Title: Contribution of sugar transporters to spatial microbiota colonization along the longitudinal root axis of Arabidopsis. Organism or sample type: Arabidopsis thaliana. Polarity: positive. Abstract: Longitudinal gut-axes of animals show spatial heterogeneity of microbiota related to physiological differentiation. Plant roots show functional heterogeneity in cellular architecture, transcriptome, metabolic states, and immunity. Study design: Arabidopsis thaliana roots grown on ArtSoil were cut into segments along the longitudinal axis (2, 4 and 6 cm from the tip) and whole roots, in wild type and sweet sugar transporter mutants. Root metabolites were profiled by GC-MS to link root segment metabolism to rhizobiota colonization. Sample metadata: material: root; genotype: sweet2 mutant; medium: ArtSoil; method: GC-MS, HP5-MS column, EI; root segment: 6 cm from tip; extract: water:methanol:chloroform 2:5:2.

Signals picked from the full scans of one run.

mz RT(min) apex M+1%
73.1 14.01 9.8e4 10
211.0 14.01 2.4e4 15
347.1 14.01 4.1e4 31
375.1 14.01 3.9e4 29
363.1 14.01 3.6e4 32
258.2 14.08 5.6e4 21
285.2 14.09 2.5e4 29
117.0 14.09 2.5e4 14
217.1 14.10 2.5e4 -
73.1 14.29 2.0e5 10
173.0 14.29 1.7e5 14
157.0 14.29 1.2e5 14
316.1 14.29 1.1e5 24
129.0 14.29 3.8e4 -
246.1 14.29 2.6e4 -
245.1 14.29 6.9e4 -
231.1 14.29 1.9e4 -
221.1 14.39 2.1e4 -
228.1 14.44 1.0e5 21
129.0 14.44 5.1e4 -
213.1 14.44 4.3e4 20
217.1 14.48 4.9e4 -
204.1 14.48 2.8e4 -
110.0 14.48 2.7e4 8
191.1 14.48 2.3e4 19
361.2 14.48 2.8e4 32
173.0 14.50 3.3e4 17
157.0 14.50 2.2e4 14
316.1 14.51 1.9e4 25
275.1 14.59 2.8e4 32
219.1 14.59 2.3e4 -
247.1 14.59 2.1e4 22
217.1 14.59 6.1e4 23
205.1 14.59 4.7e4 23
103.1 14.59 2.6e4 11
129.1 14.59 2.2e4 -
157.0 14.59 2.1e4 -
292.1 14.59 2.1e4 33
319.2 14.59 2.4e4 31
133.0 14.59 2.3e4 -
131.0 14.59 2.2e4 -
204.1 14.59 1.9e4 -
73.1 14.60 3.2e5 10
147.1 14.60 2.1e5 18
188.1 14.60 1.3e5 -
187.1 14.60 1.0e5 -
243.1 14.60 8.4e4 23
189.1 14.60 7.7e4 -
100.0 14.60 6.7e4 -
261.1 14.60 5.2e4 26
201.1 14.60 5.0e4 -
171.0 14.60 3.7e4 -
146.1 14.60 3.4e4 -
173.0 14.60 3.0e4 -
245.1 14.60 2.6e4 -
130.0 14.60 2.5e4 -
190.1 14.60 2.2e4 -
258.1 14.60 2.1e4 -
172.1 14.60 2.0e4 -
331.1 14.60 3.7e5 31
431.2 14.60 1.1e5 38
446.2 14.60 1.1e5 39
316.1 14.60 4.2e4 -
357.1 14.60 3.6e4 36
356.1 14.60 2.9e4 -
330.1 14.60 2.5e4 -
518.3 14.64 2.3e4 49
191.1 14.68 4.9e4 19
133.0 14.70 1.4e5 15
295.1 14.70 2.5e4 29
204.1 14.70 5.6e5 -
219.1 14.70 2.2e4 21
130.1 14.75 2.5e4 -
319.2 14.75 1.0e6 30
205.1 14.75 7.0e5 20
73.1 14.75 5.4e5 8
147.1 14.75 4.5e5 17
160.1 14.75 3.5e5 18
217.1 14.75 3.1e5 23
103.0 14.75 1.3e5 11
157.0 14.75 1.2e5 18
129.1 14.75 1.1e5 -
229.1 14.75 9.1e4 27
117.0 14.75 8.8e4 11
189.1 14.75 7.5e4 -
133.0 14.75 7.2e4 -
191.1 14.75 4.3e4 19
291.1 14.75 4.1e4 30
307.2 14.75 4.0e4 31
231.1 14.75 3.7e4 -
305.1 14.75 3.5e4 -
277.1 14.75 3.1e4 -
364.2 14.75 3.1e4 -
89.0 14.75 3.0e4 11
131.0 14.75 2.6e4 -
262.1 14.75 2.4e4 25
201.1 14.75 2.4e4 -
274.1 14.75 2.3e4 -
216.1 14.75 2.1e4 -
233.1 14.75 2.0e4 -
190.1 14.75 1.9e4 -
174.1 14.80 6.2e4 19
317.2 14.80 4.5e4 30
156.1 14.80 3.9e4 -
154.1 14.82 3.6e4 -
217.1 14.83 5.1e4 -
204.1 14.83 4.8e4 -
218.1 14.83 2.3e4 -
110.0 14.83 2.0e4 -
73.1 14.91 1.2e5 9
103.1 14.91 3.8e4 12
319.2 14.91 1.5e5 31
205.1 14.91 1.1e5 21
217.1 14.91 4.7e4 -
160.1 14.91 4.6e4 21
157.0 14.91 2.0e4 16
218.1 14.95 1.8e5 20
280.1 14.95 2.2e4 32
103.0 15.02 2.1e4 11
319.2 15.02 8.7e4 30
205.1 15.02 6.2e4 20
217.1 15.02 4.7e4 24
374.1 15.07 2.0e4 32
332.1 15.10 4.2e4 -
117.0 15.11 2.3e4 13
73.1 15.11 2.4e5 9
147.1 15.11 2.2e5 17
217.1 15.11 1.9e5 -
218.1 15.11 1.1e5 -
191.1 15.11 9.8e4 20
103.1 15.11 8.6e4 11
204.1 15.11 8.6e4 -
129.0 15.11 7.1e4 -
291.1 15.11 4.2e4 29
319.1 15.11 3.5e4 28
219.1 15.11 3.4e4 -
205.1 15.11 3.3e4 -
243.1 15.11 3.3e4 24
133.0 15.11 2.8e4 -
189.1 15.11 2.1e4 -
203.1 15.11 2.0e4 -
131.0 15.11 1.9e4 18
169.0 15.11 1.9e4 -
451.3 15.11 3.2e4 43
435.2 15.11 2.3e4 47
281.0 15.13 4.1e4 27
221.1 15.13 2.5e4 -
204.1 15.34 8.7e4 22
191.1 15.34 4.7e4 18
217.1 15.34 2.9e4 25
293.2 15.44 4.0e4 29
204.1 15.51 2.8e4 -
361.2 15.53 2.3e4 34
73.1 15.55 9.5e4 -
292.1 15.55 8.3e4 31
217.1 15.55 6.0e4 21
319.1 15.55 5.4e4 32
205.1 15.55 4.7e4 21
305.1 15.55 3.7e4 31
333.1 15.55 3.0e4 -
103.0 15.55 2.1e4 12
313.3 15.63 9.0e5 26
117.0 15.63 6.6e5 10
73.1 15.63 3.9e5 10
132.0 15.63 3.6e5 -
75.0 15.63 2.8e5 7
129.0 15.63 2.7e5 14
145.1 15.63 2.4e5 13
131.0 15.63 1.1e5 -
328.3 15.63 8.5e4 26
201.1 15.63 8.3e4 17
133.0 15.63 7.4e4 -
285.2 15.63 5.0e4 26
69.1 15.63 4.8e4 -
269.2 15.63 4.8e4 24
116.1 15.63 3.6e4 -
83.1 15.63 3.1e4 -
187.1 15.63 3.0e4 -
95.1 15.63 2.9e4 -
97.1 15.63 2.9e4 -
243.1 15.63 2.9e4 26
185.1 15.63 2.8e4 19
159.1 15.63 2.8e4 17
81.1 15.63 2.5e4 -
98.1 15.63 2.5e4 -
143.0 15.63 2.3e4 -
134.0 15.63 2.2e4 -
171.0 15.63 2.0e4 -
229.1 15.63 1.9e4 -
217.1 15.64 3.3e4 -
361.2 15.64 2.8e4 34
189.1 15.94 2.5e4 21
259.1 15.94 4.1e4 23
258.1 16.00 2.4e5 22
73.1 16.00 1.3e5 9
159.1 16.00 8.6e4 16
243.1 16.00 6.8e4 21
129.0 16.00 2.5e4 -
218.1 16.05 5.4e4 -
308.1 16.05 2.0e4 30
205.1 16.09 3.1e4 -
103.0 16.10 2.6e4 11
319.1 16.10 2.0e4 -
217.1 16.10 1.1e5 -
361.2 16.11 7.8e4 32
204.1 16.11 3.9e4 -
217.1 16.24 1.7e5 20
73.1 16.24 1.1e5 9
318.1 16.24 9.4e4 -
191.1 16.24 8.9e4 17
319.1 16.24 4.0e4 -
204.1 16.24 3.4e4 -
129.1 16.24 1.9e4 -
305.1 16.25 1.7e5 29
265.1 16.25 4.0e4 26
221.1 16.26 3.1e4 25
281.0 16.26 3.0e4 31
355.1 16.27 6.0e4 34
73.1 16.41 4.4e4 -
361.2 16.41 3.2e4 34
217.1 16.41 2.5e4 26
319.2 16.44 3.0e4 31
327.3 16.44 2.1e4 25
337.2 16.86 3.2e4 26
81.1 16.86 2.1e4 -
117.0 16.89 2.2e4 13
339.3 16.89 2.0e4 31
314.3 16.91 2.1e4 30
333.1 16.97 3.3e4 32
357.2 16.99 2.2e4 32
73.1 17.05 3.4e5 11
75.0 17.05 2.5e5 8
83.1 17.05 3.7e4 -
97.1 17.05 3.3e4 -
71.1 17.05 1.9e4 -
341.3 17.06 8.8e5 27
117.0 17.06 6.5e5 10
132.0 17.06 3.8e5 -
129.0 17.06 2.6e5 14
145.1 17.06 2.6e5 14
356.3 17.06 1.2e5 27
201.1 17.06 9.7e4 -
131.0 17.06 9.3e4 -
133.0 17.06 8.1e4 -
313.3 17.06 5.7e4 26
69.1 17.06 5.0e4 -
297.3 17.06 4.9e4 26
116.0 17.06 3.3e4 -
185.1 17.06 3.3e4 17
187.1 17.06 3.2e4 -
257.2 17.06 3.1e4 27
95.1 17.06 2.9e4 -
159.1 17.06 2.9e4 19
98.1 17.06 2.7e4 -
81.1 17.06 2.6e4 -
143.0 17.06 2.4e4 -
134.0 17.06 2.3e4 -
111.1 17.06 2.0e4 -
202.1 17.08 7.2e4 21
299.1 17.10 4.6e4 -
227.0 17.10 3.7e4 20
315.1 17.10 2.7e4 28
211.0 17.10 2.4e4 18
243.1 17.12 2.6e4 -
414.2 17.12 2.7e5 36
242.1 17.12 7.8e4 -
156.1 17.12 4.8e4 19
325.1 17.12 3.8e4 33
183.1 17.12 3.7e4 23
128.1 17.12 3.6e4 -
333.1 17.20 4.0e4 -
73.1 17.29 4.2e4 -
221.1 17.29 3.3e4 23
355.1 17.29 4.4e4 38
429.1 17.29 4.4e4 46
281.1 17.29 2.8e4 29
218.1 17.39 3.6e4 20
73.1 17.92 5.3e4 11
299.0 17.92 4.5e4 27
387.1 17.92 3.8e4 33
247.1 17.92 1.9e4 20
73.1 18.24 5.5e4 9
221.1 18.24 4.5e4 22
281.0 18.24 4.2e4 32
355.1 18.24 4.1e4 37
429.1 18.24 4.1e4 44
503.2 18.24 1.9e4 50
318.1 18.56 2.8e4 30
315.1 18.56 2.1e4 25
204.1 18.95 2.2e4 -
204.1 19.01 5.7e4 22
217.1 19.04 3.5e4 -
273.1 19.04 2.0e4 27
363.2 19.04 2.0e4 35
361.2 19.11 1.9e4 37
73.1 19.13 6.1e4 10
355.1 19.13 8.2e4 35
221.1 19.13 6.2e4 23
281.0 19.13 5.9e4 28
295.1 19.13 2.0e4 30
503.2 19.13 2.0e4 49
429.1 19.13 4.3e4 41
186.1 19.51 3.2e4 17
361.2 19.96 2.5e6 33
217.1 19.96 7.7e5 24
73.1 19.96 5.7e5 9
147.1 19.96 3.6e5 16
271.1 19.96 3.1e5 25
169.1 19.96 2.5e5 15
103.1 19.96 1.7e5 10
243.1 19.96 1.7e5 24
129.1 19.96 1.6e5 15
191.1 19.96 1.3e5 18
331.1 19.96 7.3e4 34
205.1 19.96 6.8e4 -
230.1 19.96 6.1e4 -
320.2 19.96 5.6e4 -
189.1 19.96 5.6e4 -
229.1 19.96 4.7e4 -
133.0 19.96 4.6e4 15
231.1 19.96 4.2e4 -
117.0 19.96 4.1e4 13
157.1 19.96 3.9e4 16
143.1 19.96 2.9e4 15
259.1 19.96 2.8e4 24
155.1 19.96 2.6e4 -
203.1 19.96 2.6e4 -
321.1 19.96 2.5e4 27
291.1 19.96 2.3e4 -
215.1 19.96 2.2e4 -
437.2 19.96 4.1e5 38
451.3 19.96 1.7e5 41
319.2 19.96 1.5e5 -
355.1 19.96 1.1e5 37
221.1 19.96 1.1e5 24
204.1 19.96 7.8e4 -
281.0 19.96 7.0e4 29
257.1 19.96 4.7e4 24
295.1 19.96 3.3e4 31
305.1 19.96 3.1e4 -
345.1 19.96 2.3e4 36
450.2 19.96 1.9e4 -
429.1 19.97 8.4e4 46
431.1 19.97 2.7e4 32
341.0 19.97 2.3e4 32
503.2 19.97 2.0e4 52
239.2 20.11 2.4e4 17
185.1 20.58 4.9e4 12
361.2 20.58 2.8e4 34
204.1 20.67 3.0e4 -
361.2 20.67 2.4e4 37
221.1 20.74 7.8e4 24
281.0 20.74 6.9e4 29
73.1 20.74 6.0e4 10
295.1 20.74 2.7e4 -
355.1 20.74 8.0e4 38
429.1 20.74 6.8e4 43
503.1 20.74 2.4e4 -
431.1 20.74 2.1e4 31
341.0 20.74 2.1e4 33
267.2 21.12 2.3e4 23
267.2 21.20 2.5e4 22
148.0 21.22 2.2e4 -
204.1 21.40 1.9e5 22
239.1 21.40 9.9e4 15
73.1 21.40 9.1e4 10
217.1 21.40 7.2e4 -
179.0 21.40 2.4e4 13
103.0 21.40 2.4e4 12
129.0 21.40 2.3e4 -
218.1 21.40 2.3e4 -
191.0 21.40 2.1e4 -
221.1 21.47 8.0e4 25
355.1 21.47 8.5e4 36
281.0 21.47 6.9e4 29
429.1 21.47 6.1e4 42
295.1 21.47 2.9e4 31
503.2 21.47 2.4e4 52
341.0 21.47 2.0e4 35
204.1 21.61 9.4e4 22
217.1 21.61 3.5e4 -
191.0 21.63 2.0e4 21
103.1 21.95 2.3e4 13
73.1 21.95 9.8e4 11
324.2 21.95 9.1e4 30
361.2 21.95 8.1e4 33
217.1 21.95 7.5e4 -
169.0 21.95 2.7e4 15
271.1 21.95 2.6e4 25
129.0 21.95 2.6e4 -
243.1 21.95 2.3e4 28
218.1 21.95 2.0e4 -
204.1 21.99 1.2e5 21
191.0 21.99 2.6e4 -
221.1 22.15 6.9e4 24
355.1 22.15 6.8e4 38
281.0 22.15 6.3e4 30
429.1 22.16 4.8e4 43
295.1 22.16 2.6e4 29
73.1 22.18 7.1e4 -
